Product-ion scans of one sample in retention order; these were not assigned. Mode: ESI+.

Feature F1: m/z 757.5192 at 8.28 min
m/z	Intensity
95.0865	69
132.0846	41
160.0956	43
178.9982	41
184.0745	97
186.1295	40
192.0779	48
197.1494	40
212.1044	33
231.9807	64
235.9741	41
260.1575	35
268.8331	43
270.8922	68
301.0503	35
335.1807	64
337.1019	45
338.1013	28
356.7633	33
356.9007	37
369.7318	43
370.3524	44
415.2716	52
473.1475	32
505.3369	35
551.7086	40
632.9406	49
655.5303	29
708.4663	43
738.5400	56
755.4611	39
755.5611	55
757.5197	999

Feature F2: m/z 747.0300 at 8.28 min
m/z	Intensity
81.0295	805
87.0459	283
99.0809	724
101.1012	252
115.0774	203
157.1048	999
167.0041	198
175.1358	419
186.1245	459
206.1468	234
215.1479	333
233.1770	270
235.1627	194
244.1649	315
273.1834	446
291.2196	261
313.1993	234
331.2115	419
362.7251	198
387.2302	198
389.2555	693
445.2779	207
447.3004	544
449.2996	454
505.3448	580
563.3849	698
621.4198	585
622.4554	216
623.4565	243
677.4537	382
679.4628	477
680.4620	239
681.4717	194
707.9954	203
737.4916	369
738.5176	333

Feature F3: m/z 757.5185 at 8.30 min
m/z	Intensity
108.0835	40
109.0344	32
109.1057	29
115.0751	42
160.0323	29
165.0582	29
176.9855	25
184.0754	88
191.8647	34
193.1465	29
196.9147	25
199.9750	29
233.9001	25
268.1311	39
272.0816	39
279.8499	25
303.1208	30
331.1707	34
367.1775	29
367.2660	38
378.7180	27
386.7375	28
389.2426	25
397.3680	27
430.7523	38
446.3114	29
468.9630	34
505.3266	27
540.7266	25
619.4088	25
621.4100	62
631.2784	26
635.1507	25
641.5096	36
680.4431	26
757.5181	999

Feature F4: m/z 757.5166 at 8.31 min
m/z	Intensity
81.0305	28
95.0846	26
99.0790	48
101.0565	23
115.0784	29
117.0902	106
140.9811	21
141.0182	25
156.0733	26
167.0740	23
182.0493	24
184.0759	40
186.1231	42
213.1158	24
221.1144	22
235.1643	36
242.0281	22
252.1645	25
271.1556	28
283.1158	32
303.9868	22
309.1136	22
365.1602	38
390.2505	33
447.2919	49
453.7983	28
502.3678	22
561.3503	26
623.4501	24
677.4381	26
702.1445	29
720.7425	27
735.5036	22
749.0518	26
754.4141	31
757.5181	999

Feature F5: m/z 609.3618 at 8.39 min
m/z	Intensity
85.0999	65
93.0718	69
108.0882	79
121.1013	129
123.0800	79
123.1151	114
129.0938	65
155.0393	62
170.0558	56
173.0123	67
175.1400	73
183.0651	73
190.9443	90
195.1004	71
204.9793	60
210.1559	65
219.2227	65
221.1913	73
224.0648	67
245.0347	56
246.1044	58
250.9805	73
271.1146	62
357.0653	62
367.1407	79
386.9017	65
420.0978	56
421.1864	67
430.7357	67
497.2315	73
522.2406	71
532.9767	60
533.6677	114
573.3585	58
606.4705	60
609.3588	999

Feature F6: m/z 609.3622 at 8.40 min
m/z	Intensity
97.1050	103
99.0448	43
109.1034	56
123.0784	61
135.1150	56
163.1517	47
173.9625	51
178.1228	56
181.1602	54
185.1521	52
187.0909	51
192.8981	41
206.0927	72
211.0961	44
224.1081	54
227.1256	64
239.2260	51
247.2406	106
255.1255	46
261.0685	51
264.2672	70
265.2599	52
269.3083	59
271.1122	65
271.1501	75
283.2693	46
285.2381	46
293.2536	54
328.3324	59
413.2722	44
439.0810	56
445.0446	57
456.1523	56
465.1279	69
606.4507	43
609.3634	999

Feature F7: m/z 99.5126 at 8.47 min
m/z	Intensity
78.9977	135
83.0864	39
83.9967	134
88.0041	270
89.0023	55
97.0088	999
98.0100	106

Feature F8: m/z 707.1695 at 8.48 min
m/z	Intensity
120.0548	43
125.0593	50
134.0196	54
149.1299	66
157.0858	43
184.0727	79
191.0132	64
209.0135	51
225.0385	70
237.0891	44
244.0551	48
258.1028	51
267.0094	83
268.0054	51
268.1151	54
269.9794	47
277.1083	51
285.2280	50
286.0083	43
287.0086	63
299.0542	98
301.0692	111
302.0510	48
311.1810	44
327.9769	43
356.0713	106
360.0530	54
366.9476	70
373.0916	50
476.9362	52
481.2974	42
492.9259	44
608.6146	43
646.4551	43
662.4850	44
707.1711	999

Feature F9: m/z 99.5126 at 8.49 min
m/z	Intensity
78.9997	228
88.0038	454
89.0013	65
97.0096	999
98.0077	44

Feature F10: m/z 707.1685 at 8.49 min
m/z	Intensity
99.0785	39
123.0787	36
163.0755	39
170.9941	47
191.0040	45
194.9766	65
206.9939	39
207.0283	36
208.0312	58
223.0600	57
224.0347	36
224.0588	46
226.0476	71
268.9845	54
284.0307	49
297.0809	53
299.0584	91
301.0528	81
337.9474	42
355.0721	45
358.8538	42
361.0242	81
371.1289	35
372.1041	79
373.0455	36
373.1022	73
396.1742	40
405.2454	36
431.1031	77
446.1205	82
447.1332	48
449.3872	39
579.9761	49
638.6900	49
705.5572	39
707.1672	999

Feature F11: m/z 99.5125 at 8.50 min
m/z	Intensity
78.9750	100
79.0006	370
82.0650	116
88.0049	486
88.0486	49
89.0026	373
97.0101	999
98.0084	440

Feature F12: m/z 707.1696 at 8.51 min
m/z	Intensity
79.0543	52
90.9764	46
121.0119	46
121.0610	41
131.0830	37
137.1318	41
149.0502	49
169.0452	41
190.9061	66
198.8538	37
207.0334	60
209.0212	41
224.0656	88
239.1722	38
256.9652	45
285.0138	45
286.0092	49
289.0035	39
297.0791	38
298.0898	38
299.0652	123
318.1360	53
337.9421	54
355.0765	70
356.0238	40
356.0704	53
357.0793	46
359.0492	46
361.0337	57
371.0963	53
371.1242	44
373.0921	90
386.9181	50
430.0977	44
623.2572	44
707.1680	999

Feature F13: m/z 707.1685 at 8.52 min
m/z	Intensity
80.9487	122
117.0958	92
121.1029	131
137.0107	92
165.9821	100
189.9710	100
195.0706	95
208.9074	100
221.0743	111
224.0600	173
225.0410	214
226.0461	173
239.0970	125
249.0447	95
267.9982	147
269.9878	103
281.0514	109
282.0578	109
287.0294	97
299.0610	117
300.0593	153
301.0585	125
305.1349	106
355.0667	203
357.0737	234
365.1366	111
368.7188	103
393.2516	106
411.3617	128
414.7238	95
422.7251	97
429.0927	103
431.0850	189
432.1073	114
537.3230	145
707.1663	999

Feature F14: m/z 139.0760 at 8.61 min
m/z	Intensity
96.8907	84
99.0751	70
115.9649	37
116.9674	115
118.9686	138
119.9538	49
126.9697	60
139.0775	999

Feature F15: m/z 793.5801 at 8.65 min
m/z	Intensity
81.0301	109
99.0821	584
101.0951	230
108.0863	999
115.0751	483
117.0927	690
137.1097	185
140.1131	123
149.1308	126
159.1331	115
160.1221	112
160.1483	98
166.0915	138
166.1303	261
167.1287	101
175.1317	382
176.1390	351
185.0747	101
186.1279	104
204.1537	121
215.1591	98
224.1687	202
233.1753	421
234.1719	129
255.2372	101
262.1961	471
279.9666	154
290.2099	101
291.2293	171
309.2303	196
367.2724	104
411.3532	115
425.3151	132
458.2887	109
495.6689	104
737.5100	129

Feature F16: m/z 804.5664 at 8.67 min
m/z	Intensity
81.0313	462
83.0898	154
99.0805	244
101.0968	172
117.0581	190
117.0912	870
118.0924	218
157.1217	372
158.1274	147
175.1306	351
186.1273	197
215.1364	211
233.1734	605
240.9053	165
268.0165	193
273.1629	244
274.1908	165
291.2217	193
313.2013	390
331.2063	380
389.2483	211
429.2786	186
447.2922	569
447.3462	218
503.3138	265
505.3322	834
506.3542	240
563.3792	573
621.4224	759
622.4235	269
639.4968	190
679.4641	437
680.4710	233
737.5035	999
738.5060	165
793.5317	265

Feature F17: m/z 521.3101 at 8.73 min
m/z	Intensity
94.9114	118
139.0032	50
141.0935	62
147.0648	70
155.0214	73
158.0331	56
159.1121	60
163.0053	75
179.0717	68
183.0395	42
187.0567	54
190.9066	77
199.0551	62
215.9970	73
223.0302	60
224.0282	75
226.0512	46
233.9076	68
245.8942	70
260.0917	72
268.9946	83
281.0458	48
293.0548	60
297.1351	48
299.0669	58
325.1745	66
326.9686	70
348.1584	116
397.9841	77
403.2403	62
410.1151	58
432.6610	64
489.8992	46
519.2195	77
519.3906	54
521.3074	999

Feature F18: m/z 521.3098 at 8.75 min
m/z	Intensity
117.9629	87
129.0585	66
139.0368	64
153.9246	83
165.0481	76
165.1613	74
170.0553	60
181.1090	58
185.1268	55
212.9949	30
222.0113	81
225.0402	50
240.8311	41
253.0422	42
253.8694	57
289.0831	53
294.1584	50
299.0677	89
300.0728	96
345.9620	48
365.1516	76
370.3435	46
397.3759	35
409.1765	62
415.0381	32
415.1744	55
419.1599	71
429.4380	44
442.8142	44
465.2541	34
479.9968	71
510.5837	28
518.4362	34
518.8717	34
519.2853	108
521.3098	999

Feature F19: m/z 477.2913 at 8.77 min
m/z	Intensity
79.0563	284
80.9491	193
120.9964	277
123.0404	232
137.0077	181
137.0621	297
147.1173	206
156.9694	264
169.0865	258
171.0089	277
180.8765	239
210.0765	206
211.0973	161
213.1004	251
223.9988	193
234.0335	303
235.1174	193
237.1085	213
251.0473	438
309.0964	161
310.1107	168
311.1240	142
337.1585	206
363.1817	174
365.1745	999
366.2096	258
373.0224	219
382.9805	168
409.2979	135
420.2437	148
421.2253	142
455.7195	187
458.7265	155
461.2890	142
461.3966	232
467.1425	148

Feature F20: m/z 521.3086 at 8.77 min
m/z	Intensity
113.0589	64
139.0739	58
140.0812	53
144.0784	46
151.1494	82
156.1098	56
157.0041	69
157.0996	59
167.0567	48
170.0549	62
178.8744	46
191.0020	80
216.8825	91
222.1096	45
241.0386	51
243.1293	110
246.8334	54
250.9513	59
253.0465	46
271.1492	64
284.0172	62
298.8712	46
301.0722	53
301.8658	54
302.0668	51
321.0337	48
327.1206	45
351.1616	50
383.2095	66
410.3946	48
413.1899	51
439.3143	50
457.7918	80
502.4311	67
519.2050	54
521.3062	999

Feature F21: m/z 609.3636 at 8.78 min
m/z	Intensity
86.0964	114
87.1000	76
113.0689	66
131.0881	47
132.1040	52
138.0096	47
167.1419	64
187.0059	66
190.9774	54
195.0226	47
208.9166	55
210.1983	50
231.0272	57
239.0861	55
239.1809	54
244.1409	52
251.0168	50
265.2638	121
268.3031	67
271.1526	99
283.2677	47
284.1176	59
286.9172	50
297.9499	54
311.3054	69
340.3597	59
351.7153	64
357.7405	74
367.2049	64
387.1966	47
411.2130	71
519.3353	55
560.0646	54
563.3361	50
589.3765	57
609.3651	999

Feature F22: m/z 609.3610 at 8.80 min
m/z	Intensity
81.0700	45
111.1172	46
112.0371	31
120.9794	64
121.0274	33
123.0422	40
149.1344	43
156.0667	38
157.1035	72
165.0903	45
171.1221	33
183.0630	43
190.8055	53
191.8966	39
207.0182	48
225.0454	67
256.1607	45
271.1568	36
285.0093	45
285.8891	52
289.1364	36
303.2800	48
313.2797	45
360.1615	31
372.1107	40
403.8310	46
417.1929	38
428.7440	38
438.7690	34
441.0006	43
568.8502	41
570.0516	39
593.3444	33
606.2840	44
607.3013	39
609.3610	999

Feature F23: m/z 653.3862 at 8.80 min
m/z	Intensity
77.0615	55
99.0794	61
113.0581	61
115.0772	88
119.0851	65
143.1060	122
164.1588	72
169.0079	70
170.1159	70
177.1286	51
202.0507	72
205.1107	67
215.1454	72
227.1232	76
237.1135	57
251.1324	88
262.8970	53
264.2725	133
274.7919	74
282.2762	57
284.2948	116
294.8035	89
300.0672	63
337.0950	103
355.1730	53
393.1920	70
400.7217	53
412.7982	61
417.2837	53
425.2094	59
457.8714	65
607.3770	101
633.6332	57
634.6337	86
651.5510	107
653.3881	999

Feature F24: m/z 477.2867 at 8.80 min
m/z	Intensity
92.0564	63
117.9596	58
134.0112	70
135.1168	73
137.0101	179
138.0636	56
145.9720	82
152.0583	90
153.0050	85
155.0194	75
183.0978	73
184.0654	87
190.9027	90
223.0739	82
251.0372	53
251.0583	102
253.0398	153
264.0608	82
308.1129	92
309.1104	80
335.8537	65
337.1013	78
353.1402	85
365.1671	148
390.9476	70
398.9702	102
406.8921	65
413.1901	65
420.2394	80
421.1908	56
458.3001	70
474.3955	56
475.2233	75
475.3987	53
475.4393	63
477.2856	999

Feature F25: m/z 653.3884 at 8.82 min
m/z	Intensity
97.1001	64
109.0989	46
123.0389	46
160.0707	54
165.0603	53
165.1686	46
171.0223	66
171.1022	63
190.9073	107
202.0455	73
222.0181	68
264.2605	69
265.2736	92
268.9799	45
272.1257	54
306.2751	45
311.2924	56
315.1334	51
318.9794	56
331.1346	59
337.1125	116
340.1073	56
348.6984	59
356.9913	59
365.1373	45
375.1901	59
411.1724	54
430.2947	76
432.0862	53
462.4181	46
520.0259	54
572.6469	46
632.5762	54
636.6588	54
650.4580	54
653.3853	999

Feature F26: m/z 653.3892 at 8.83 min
m/z	Intensity
83.0875	42
97.0611	38
118.0877	36
125.0972	34
162.9093	32
170.0552	38
183.0595	34
184.0774	61
190.9023	39
200.0611	32
202.1620	34
271.0837	33
273.1319	42
282.2737	76
283.1609	40
285.3207	33
303.1937	38
306.2990	44
315.0825	38
321.9650	33
324.3047	67
337.1107	122
342.1577	41
438.7135	46
461.1386	52
493.3498	41
542.2838	34
550.6776	37
610.9954	37
611.3386	41
614.6245	61
632.6458	34
637.4894	79
650.5502	37
651.2218	33
653.3840	999

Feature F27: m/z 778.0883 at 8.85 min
m/z	Intensity
104.9396	83
123.0426	83
132.1044	162
157.0499	90
157.0875	124
168.0409	119
180.9893	115
182.1089	85
184.8912	88
190.8932	77
194.0971	79
207.0364	164
226.9168	153
229.9129	79
243.9475	106
246.9219	175
265.2656	99
274.2802	79
327.9819	110
330.9435	101
333.2607	83
337.9441	178
356.0747	211
359.0140	97
368.9892	79
371.1195	81
410.2660	81
444.7109	83
513.9692	83
532.9860	90
560.5123	90
561.9893	142
607.5660	79
693.9933	999
694.9919	189
736.0457	454

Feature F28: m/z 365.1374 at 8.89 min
m/z	Intensity
83.0473	82
85.1044	145
121.0136	142
125.0255	116
140.0698	123
149.1355	119
161.1355	119
180.9174	78
181.0841	108
189.1006	171
243.1037	82
245.0106	123
277.1093	186
281.2625	71
291.1396	127
292.2095	112
292.9603	82
317.1049	89
318.8818	41
339.1929	119
354.9422	56
363.1800	123
363.2619	116
365.1410	999

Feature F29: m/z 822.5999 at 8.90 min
m/z	Intensity
79.0639	102
83.0868	74
87.0456	549
99.0608	61
99.0803	306
101.0976	371
102.1006	120
108.0844	504
115.0747	330
117.0905	999
118.0961	165
137.1068	566
146.1107	57
159.1377	119
166.1307	503
175.1342	887
195.0990	57
195.1510	209
204.1508	228
215.1593	87
221.1130	57
233.1741	661
262.2008	161
313.1945	65
341.1736	58
347.2657	58
350.2701	62
353.9641	66
367.2665	249
369.3156	58
425.3094	95
426.3130	61
429.0873	58
464.3086	63
535.0215	57
551.7674	58

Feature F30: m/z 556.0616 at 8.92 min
m/z	Intensity
79.0531	153
81.0293	153
87.0434	442
95.0849	276
97.0624	191
100.0850	153
108.0439	174
108.0849	999
115.0754	242
117.0902	200
118.0886	306
121.0635	162
128.1088	162
138.1311	153
157.1040	293
159.1384	166
162.9087	230
166.1226	200
175.1323	225
186.1228	519
191.0766	174
195.1563	170
224.1714	293
233.1676	162
234.1911	196
244.1717	166
284.8690	166
309.2321	187
326.8247	170
371.1540	153
389.2507	306
427.3959	153
429.2849	170
447.2871	170
505.3327	230
553.2549	213

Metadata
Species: Homo sapiens
MS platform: maXis
Extract: 90% ethanol
Material: stool
Cesarean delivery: No
Clinical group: rotavirus vaccine responder
Treatment: antibiotic use: Never
Study: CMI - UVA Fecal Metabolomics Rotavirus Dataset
